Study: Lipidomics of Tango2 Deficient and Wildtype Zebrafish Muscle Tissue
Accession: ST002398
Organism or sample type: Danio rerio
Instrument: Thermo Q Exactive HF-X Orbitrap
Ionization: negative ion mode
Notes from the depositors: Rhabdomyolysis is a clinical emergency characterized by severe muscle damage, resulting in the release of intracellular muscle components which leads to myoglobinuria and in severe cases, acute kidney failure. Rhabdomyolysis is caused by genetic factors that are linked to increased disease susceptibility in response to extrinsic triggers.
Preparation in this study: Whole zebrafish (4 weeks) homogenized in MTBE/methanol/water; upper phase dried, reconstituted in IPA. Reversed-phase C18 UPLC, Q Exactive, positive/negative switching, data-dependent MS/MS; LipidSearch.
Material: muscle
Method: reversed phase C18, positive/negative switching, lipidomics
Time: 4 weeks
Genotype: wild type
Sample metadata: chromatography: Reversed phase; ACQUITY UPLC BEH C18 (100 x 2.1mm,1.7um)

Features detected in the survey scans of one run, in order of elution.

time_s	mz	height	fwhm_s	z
11	862.5862	8.8e5	20	-
11	864.5309	3.8e5	23	-
21	863.5279	1.2e6	26	-
31	822.0826	3.2e5	33	-
43	218.8744	3.4e5	12	-
44	863.6076	4.5e5	13	-
52	218.9793	6.1e5	6	-
66	701.1934	4.2e6	4	-
66	207.8367	2.6e6	4	-
66	205.8396	2.3e6	5	-
66	209.8338	8.6e5	4	-
67	693.3549	1.3e6	6	-
67	465.1611	1.2e6	5	-
67	242.0801	9.1e5	6	-
68	295.0507	2.6e6	5	-
68	547.2963	1.9e6	6	-
68	384.0890	1.8e6	6	-
68	545.2799	1.4e6	5	-
68	466.1249	1.1e6	5	-
68	628.1792	9.3e5	5	-
70	325.0329	6.0e6	5	-
70	414.0712	4.6e6	5	-
70	282.0852	3.3e6	9	-
70	234.0635	3.2e6	6	-
70	527.2699	2.7e6	8	-
70	292.0695	1.0e6	5	-
71	915.4495	2.8e6	9	-
71	759.4439	2.3e6	10	1
71	203.0561	2.0e6	25	-
72	470.2628	3.8e6	14	-
72	654.3855	3.2e6	6	-
72	801.4556	3.0e6	10	1
72	514.2879	2.4e6	11	-
72	357.2151	2.1e6	15	-
72	371.2305	1.7e6	14	-
72	243.1719	1.2e6	9	-
72	314.2090	1.1e6	13	-
72	348.1935	1.1e6	14	-
72	638.3907	9.6e5	10	-
72	385.2467	9.6e5	17	-
73	656.3165	6.5e6	8	1
73	617.3316	6.4e6	6	1
73	531.0696	6.1e6	8	-
73	1169.5532	5.5e6	5	1
73	218.8751	5.3e6	8	-
73	683.2508	5.2e6	6	1
73	218.8816	4.6e6	10	-
73	1159.5243	4.6e6	5	-
73	782.3941	4.6e6	6	1
73	1185.5308	3.3e6	5	-
73	667.2768	3.3e6	6	-
73	484.2790	3.1e6	14	-
73	1254.6221	2.9e6	4	-
73	1673.8347	2.8e6	5	-
73	553.2838	2.6e6	9	-
73	575.3095	2.5e6	6	-
73	1248.5646	2.4e6	5	1
73	1161.5261	2.3e6	5	-
73	699.3538	2.3e6	6	-
73	1177.5008	2.1e6	5	-
73	569.2573	2.0e6	5	-
73	672.3424	2.0e6	6	-
73	699.2251	1.8e6	9	-
73	715.3274	1.7e6	6	-
73	517.2854	1.7e6	8	-
73	807.3596	1.7e6	9	-
73	873.4185	1.4e6	13	-
73	611.3801	1.3e6	17	-
73	1270.5952	1.2e6	9	-
73	791.3830	1.2e6	10	-
73	445.2460	1.1e6	17	-
73	413.2778	1.1e6	5	-
73	333.1563	1.1e6	14	-
73	299.1503	1.0e6	14	-
75	643.3157	5.1e6	8	1
75	659.2895	5.0e6	9	1
75	531.5339	4.5e6	9	1
75	1633.8777	3.3e6	6	-
75	532.0824	2.5e6	11	-
75	284.1379	2.1e6	4	-
75	543.3006	1.6e6	6	-
75	688.3172	1.6e6	9	-
75	648.3807	1.5e6	8	-
75	431.2299	1.5e6	17	-
75	447.2251	1.5e6	15	-
75	362.1728	1.2e6	14	-
75	511.2758	1.2e6	11	-
75	674.3027	1.2e6	9	-
75	387.2033	1.0e6	14	-
75	389.1840	1.0e6	17	-
75	447.2618	9.0e5	17	-
75	407.1930	8.9e5	15	-
76	513.2905	6.3e6	8	-
76	545.3168	4.0e6	8	-
76	711.3572	3.4e6	8	-
76	908.4321	2.9e6	4	1
76	246.1502	1.9e6	9	-
76	598.2747	1.5e6	14	-
76	357.1924	9.6e5	15	-
76	405.2139	9.2e5	17	-
76	391.1981	9.0e5	15	-
77	649.1273	2.4e6	13	-
77	681.3406	2.1e6	6	-
77	1069.6008	1.9e6	6	1
77	431.2667	1.9e6	12	-
77	724.3290	1.5e6	13	-
77	1047.6178	1.5e6	6	-
77	527.3062	1.5e6	8	-
77	355.1766	6.8e5	11	-
78	242.1765	6.0e6	13	1
78	356.1548	2.9e6	12	1
78	844.0696	1.3e6	300	-
78	545.2609	1.2e6	8	-
78	225.1498	9.9e5	13	-
78	317.1609	7.1e5	8	-
78	273.1346	5.8e5	11	-
80	657.2187	9.0e5	9	-
80	335.0614	7.5e5	8	-
81	277.0739	1.2e6	9	-
81	471.2640	1.2e6	15	-
81	862.5971	1.1e6	25	-
81	543.2255	7.2e5	11	-
81	371.1714	5.3e5	7	-
82	300.1929	7.3e5	9	-
82	419.1936	7.1e5	8	-
82	343.2128	5.4e5	9	-
84	269.1219	1.1e6	10	-
84	559.2201	9.8e5	8	-
84	329.2337	7.9e5	8	-
84	910.1456	5.7e5	142	-
85	483.1841	1.2e6	8	-
85	299.1866	8.4e5	9	-
85	269.1762	7.5e5	10	-
85	339.2182	4.3e5	10	-
85	309.2075	3.2e5	12	-
86	499.3113	1.2e6	11	1
86	374.2455	9.9e5	11	-
86	327.2182	8.0e5	12	-
86	270.2079	6.5e5	8	-
86	277.1480	6.2e5	8	-
86	447.1666	5.6e5	14	-
86	471.2973	4.5e5	7	-
86	441.2866	3.7e5	11	-
86	527.2304	3.0e5	15	-
88	402.2330	7.8e5	15	-
88	331.1142	7.5e5	21	-
88	383.2445	4.0e5	7	-
88	337.2048	4.0e5	10	-
88	253.1811	3.8e5	12	-
88	367.2496	3.1e5	20	-
89	209.1547	4.0e6	10	1
89	253.1450	1.2e6	8	-
89	243.1604	1.0e6	11	-
89	284.1380	9.9e5	7	-
89	283.1378	6.0e5	11	-
89	297.2072	4.8e5	8	-
89	381.2651	3.3e5	15	-
90	863.6133	4.7e5	55	-
90	257.1761	3.7e5	12	-
90	455.3027	3.1e5	11	-
92	291.1643	2.9e6	12	1
92	363.2218	1.0e6	13	-
92	341.2339	8.1e5	18	-
92	283.1921	7.1e5	14	-
92	399.2757	5.4e5	14	-
92	397.2601	4.1e5	13	-
92	562.3168	3.8e5	13	-
93	465.3232	8.4e5	14	1
93	342.1751	7.8e5	11	-
93	407.2808	4.8e5	17	-
96	404.2486	6.5e5	15	-
96	282.0987	5.3e5	10	-
98	447.3127	3.7e6	16	1
98	499.1729	1.9e6	13	1
98	311.2234	8.8e5	24	1
98	355.1687	8.6e5	13	-
98	255.1970	8.0e5	18	-
98	320.1903	5.3e5	10	-
98	475.2111	4.5e5	10	-
98	485.2194	3.2e5	11	-
100	431.1849	4.0e6	11	1
100	421.1564	2.4e6	13	1
100	385.1793	6.6e5	10	-
100	313.2387	5.1e5	24	-
100	864.5203	3.4e5	32	-
102	218.8888	4.5e5	10	-
103	382.2065	6.4e5	14	-
105	862.6095	1.1e6	32	-
105	285.2076	7.7e5	14	-
105	863.5042	7.4e5	32	-
105	606.0764	6.5e5	40	-
106	459.2318	1.6e6	13	1
106	439.3075	3.5e5	32	-
106	369.2651	3.5e5	29	-
106	577.3768	3.3e5	16	-
107	617.2750	4.4e6	14	1
107	325.2389	7.1e5	14	-
107	218.8810	7.1e5	19	-
107	449.3281	4.2e5	20	-
109	500.2797	5.1e6	13	1
109	297.1537	4.7e6	17	1
109	481.2032	2.5e6	17	1
109	593.2752	2.3e6	14	1
109	275.2023	9.9e5	13	-
109	299.2229	3.9e5	13	-
109	595.3873	3.4e5	18	-
109	1046.6047	3.0e5	11	-
112	218.8867	6.9e5	6	-
112	1765.9572	3.2e5	25	-
113	472.2479	1.9e6	13	1
113	855.0947	3.0e5	14	-
114	408.2224	1.3e6	14	1
116	384.2225	3.8e6	14	1
116	478.2012	2.7e6	17	1
116	505.2584	1.2e6	15	-
116	843.0662	5.4e5	132	-
116	323.1690	3.7e5	19	-
117	383.2811	9.5e5	18	-
117	279.1640	8.1e5	15	-
117	317.2125	6.6e5	14	-
117	542.2540	5.6e5	18	-
117	476.2670	5.3e5	18	-
117	518.2540	5.1e5	22	-
117	576.2884	4.5e5	11	-
117	811.5327	3.8e5	12	-
117	339.2544	3.5e5	28	-
119	326.1885	4.1e6	42	-
119	579.2303	8.6e5	13	-
119	431.3175	5.1e5	14	-
119	851.1068	3.9e5	77	-
119	370.9935	3.8e5	131	-
119	397.2966	3.1e5	27	-
120	327.1802	8.9e5	39	-
120	479.2577	6.3e5	12	-
120	683.0477	5.1e5	62	-
120	1103.6385	4.5e5	10	-
120	348.2217	3.9e5	30	-
120	543.2594	3.7e5	10	-
121	301.2180	2.7e6	16	1
121	487.2633	7.9e5	15	-
121	825.5489	7.2e5	14	-
121	1072.6223	4.1e5	11	-
121	839.0920	3.8e5	12	-
121	367.0182	3.6e5	43	-
121	441.3227	3.6e5	37	-
123	309.1749	3.9e6	15	1
123	271.2281	4.6e5	38	-
123	671.3815	4.2e5	11	-
123	461.0034	3.3e5	47	-
124	277.2179	4.8e6	15	1
124	555.2744	2.0e6	16	1
124	1048.6226	6.9e5	12	1
124	828.4893	6.4e5	7	-
124	1079.6387	5.8e5	11	-
124	842.5055	5.6e5	12	-
124	609.0346	4.7e5	71	-
124	878.0831	3.2e5	22	-
124	641.3265	3.1e5	8	-
124	298.2473	3.0e5	13	-
125	1015.5859	6.4e5	7	1
125	552.2882	5.4e5	11	-
125	819.0809	4.9e5	66	-
127	421.2275	1.0e6	16	1
127	433.2155	6.2e5	9	-
127	590.2525	5.2e5	20	-
127	269.2126	4.2e5	51	-
127	481.2567	3.3e5	11	-
127	826.5536	3.3e5	11	-
127	864.5449	3.0e5	18	-
128	434.2380	3.5e6	15	1
128	595.2909	2.7e6	16	1
128	481.2373	1.7e6	24	1
128	297.2441	1.6e6	19	-
128	360.2222	9.5e5	16	-
128	410.2378	6.8e5	15	-
128	295.2281	6.8e5	18	-
128	355.2858	6.4e5	16	-
128	337.2753	4.9e5	19	-
128	348.2630	4.0e5	16	-
128	606.2256	3.1e5	18	-
129	353.2012	2.7e6	18	1
129	218.8880	1.3e6	15	-
129	353.2701	7.6e5	27	-
131	1129.6526	7.1e5	8	1
131	656.3596	4.1e5	11	-
131	390.2329	3.2e5	13	-
131	521.0222	3.2e5	9	-
131	293.2124	3.0e5	26	-
132	452.2791	7.6e5	20	-
132	629.3237	3.3e5	7	-
132	440.9972	3.1e5	38	-
133	512.3004	1.0e6	15	-
133	602.3038	1.0e6	13	1
133	387.2413	6.9e5	15	-
133	218.8949	6.2e5	5	-
133	485.2800	5.9e5	16	-
133	478.2645	5.6e5	16	-
133	697.3974	3.8e5	12	-
133	542.3006	3.5e5	8	-
135	365.2705	2.0e6	19	1
135	397.2274	1.9e6	16	-
135	347.2599	1.3e6	19	-
135	1098.6349	1.1e6	13	1
135	458.3246	1.0e6	12	-
135	653.3037	7.0e5	14	-
135	1135.6047	6.4e5	11	1
135	1041.6008	6.1e5	11	1
135	411.3122	5.5e5	20	-
135	369.3017	3.6e5	26	-
136	1179.6659	2.1e6	13	1
136	892.5208	1.2e6	12	1
136	691.3415	7.9e5	8	-
136	680.3204	7.4e5	12	1
136	721.3982	7.2e5	13	-
136	553.2603	6.0e5	12	-
136	722.4009	5.5e5	10	-
136	582.4260	4.9e5	8	-
136	596.4413	4.8e5	12	-
136	550.3172	4.3e5	23	-
136	469.3539	3.6e5	12	-
136	216.9829	3.6e5	118	-
137	1091.6148	3.3e6	9	1
137	862.6102	1.3e6	12	-
137	441.2533	9.0e5	18	-
137	507.2741	7.7e5	13	-
137	221.1547	7.6e5	12	-
137	362.2377	6.3e5	8	-
137	664.2954	4.4e5	12	-
137	604.3023	3.6e5	10	-
139	386.2382	2.7e6	15	-
139	589.3360	2.5e6	16	-
139	1155.6677	5.6e5	7	-
139	530.3155	4.3e5	15	-
139	250.1453	3.6e5	7	-
139	420.9911	3.0e5	42	-
139	459.3276	3.0e5	11	-
140	538.3165	4.0e6	20	1
140	478.2950	3.6e6	22	1
140	489.2789	2.6e6	18	1
140	863.5254	1.2e6	45	-
140	367.2862	1.1e6	16	-
140	253.2175	7.3e5	18	-
140	250.1531	6.5e5	9	-
140	283.2434	5.3e5	16	-
140	1017.6016	5.3e5	8	-
140	491.2580	4.6e5	17	-
140	319.2282	4.4e5	11	-
142	351.2219	4.6e6	15	1
142	621.3066	1.9e6	16	1
142	327.2542	9.6e5	16	-
142	520.2696	5.6e5	22	-
142	311.2596	5.3e5	16	-
142	1075.0774	4.3e5	18	-
142	1050.5734	3.3e5	8	-
143	509.2682	9.2e5	13	1
143	544.2697	4.9e5	32	-
143	323.1901	4.3e5	16	-
143	327.1907	4.2e5	39	-
143	411.0064	4.2e5	8	-
143	1131.6665	4.1e5	7	-
143	434.0267	3.0e5	42	-
144	249.1501	3.1e6	12	-
144	592.2676	7.7e5	12	-
144	205.1597	6.8e5	11	-
144	385.3081	6.6e5	13	-
144	1067.6158	6.6e5	11	1
144	590.3385	5.9e5	15	-
144	582.2392	4.0e5	7	-
144	391.0001	3.9e5	55	-
144	649.1463	3.4e5	9	-
145	528.3108	5.3e6	16	1
145	1043.6138	1.5e6	11	-
145	1049.5706	4.0e5	8	-
145	540.2861	3.9e5	13	-
147	303.2336	2.1e6	20	1
147	350.2378	1.2e6	14	-
147	533.2925	4.0e5	20	-
147	861.0568	3.6e5	42	-
147	864.5216	3.4e5	18	-
147	839.0910	3.3e5	18	-
147	451.3441	3.2e5	39	-
148	218.8940	1.1e6	12	-
148	563.3493	4.0e5	12	-
148	921.1731	3.9e5	91	-
150	526.3163	1.3e6	20	-
150	552.2754	1.3e6	13	-
150	387.0249	3.0e5	33	-
151	466.2950	1.2e6	29	-
151	450.2638	9.8e5	20	-
151	341.2700	6.1e5	14	-
151	554.3038	5.2e5	11	-
151	367.2163	4.2e5	12	-
151	505.2586	3.4e5	12	-
151	667.4439	3.3e5	11	-
152	279.2336	5.6e6	15	1
154	1083.6679	6.7e5	10	1
154	1019.6148	6.6e5	11	1
154	1050.6383	5.3e5	15	1
154	527.3204	4.8e5	25	-
155	747.4465	6.0e5	14	1
